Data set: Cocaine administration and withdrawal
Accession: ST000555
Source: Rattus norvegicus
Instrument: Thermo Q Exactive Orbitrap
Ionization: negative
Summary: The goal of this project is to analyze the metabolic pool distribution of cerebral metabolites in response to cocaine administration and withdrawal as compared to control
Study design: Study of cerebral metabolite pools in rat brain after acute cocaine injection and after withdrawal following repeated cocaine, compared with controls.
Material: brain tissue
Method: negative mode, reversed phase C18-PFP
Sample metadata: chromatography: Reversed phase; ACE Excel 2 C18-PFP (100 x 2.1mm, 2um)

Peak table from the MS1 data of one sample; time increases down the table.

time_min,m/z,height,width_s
5.73,909.2,6.1e3,4
5.73,798.7,5.5e3,6
5.73,980.8,5.5e3,6
5.73,377.2,5.4e3,4
5.74,938.0,1.6e4,3
5.74,583.9,1.5e4,2
5.74,957.2,1.3e4,3
5.74,829.3,1.1e4,8
5.74,865.4,1.0e4,3
5.74,543.7,1.0e4,2
5.74,616.9,8.6e3,4
5.74,654.7,7.9e3,6
5.74,586.9,5.6e3,4
5.74,633.5,1.2e4,3
5.74,891.9,1.0e4,6
5.74,886.4,1.0e4,6
5.74,888.0,8.2e3,3
5.75,773.6,2.7e4,26
5.75,670.3,1.7e4,3
5.75,882.6,1.6e4,6
5.75,655.3,1.5e4,8
5.75,806.5,1.3e4,11
5.75,395.4,1.2e4,7
5.75,936.2,8.5e3,4
5.75,704.8,8.5e3,5
5.75,585.6,8.2e3,4
5.75,679.5,6.9e3,7
5.75,965.2,5.8e3,9
5.75,248.3,5.7e3,3
5.76,695.6,3.1e4,2
5.76,657.5,1.3e4,6
5.76,694.8,1.2e4,4
5.76,890.5,1.2e4,9
5.76,682.1,7.4e3,5
5.76,667.5,7.3e3,6
5.76,898.1,7.2e3,3
5.76,827.5,6.0e3,4
5.76,641.5,5.7e3,10
5.76,402.3,5.2e3,10
5.77,501.4,1.6e4,5
5.77,711.2,9.1e3,2
5.77,669.9,7.8e3,4
5.77,793.5,7.3e3,5
5.77,610.2,7.2e3,4
5.77,693.5,6.5e3,6
5.77,527.5,6.2e3,6
5.77,826.2,5.2e3,4
5.77,219.2,5.2e3,5
5.77,888.6,5.2e3,4
5.77,859.6,2.1e4,9
5.77,496.4,2.0e4,2
5.77,323.4,1.3e4,3
5.77,304.5,8.9e3,4
5.77,380.1,8.0e3,4
5.77,966.8,5.2e3,4
5.78,580.0,3.5e4,2
5.78,885.0,3.4e4,4
5.78,902.5,2.5e4,7
5.78,637.0,1.7e4,8
5.78,918.6,1.4e4,4
5.78,734.8,1.3e4,3
5.78,732.7,1.3e4,5
5.78,700.6,1.2e4,6
5.78,397.4,1.1e4,3
5.78,394.5,9.7e3,3
5.78,927.6,7.2e3,6
5.78,742.5,6.8e3,3
5.78,670.8,6.8e3,2
5.78,940.4,6.5e3,4
5.78,825.3,6.1e3,2
5.78,847.5,5.5e3,2
5.79,797.3,2.7e4,12
5.79,872.3,2.2e4,24
5.79,492.4,1.2e4,3
5.79,745.6,1.1e4,8
5.79,880.2,8.7e3,4
5.79,844.5,7.4e3,7
5.79,271.3,6.3e3,3
5.79,629.6,5.9e3,2
5.79,577.6,5.8e3,5
5.80,375.3,2.5e4,2
5.80,239.2,1.3e4,2
5.80,419.8,8.8e3,3
5.80,633.1,8.5e3,5
5.80,312.9,8.4e3,2
5.80,684.1,7.7e3,3
5.80,161.1,7.3e3,5
5.80,382.2,5.7e3,5
5.80,882.0,1.5e4,4
5.80,418.5,1.2e4,3
5.80,861.6,7.2e3,4
5.81,918.9,1.3e4,4
5.81,733.4,1.1e4,3
5.81,681.8,1.1e4,15
5.81,473.6,9.6e3,3
5.81,828.8,8.2e3,5
5.81,630.3,8.1e3,3
5.81,907.0,7.4e3,4
5.81,442.3,6.0e3,2
5.81,956.1,5.9e3,3
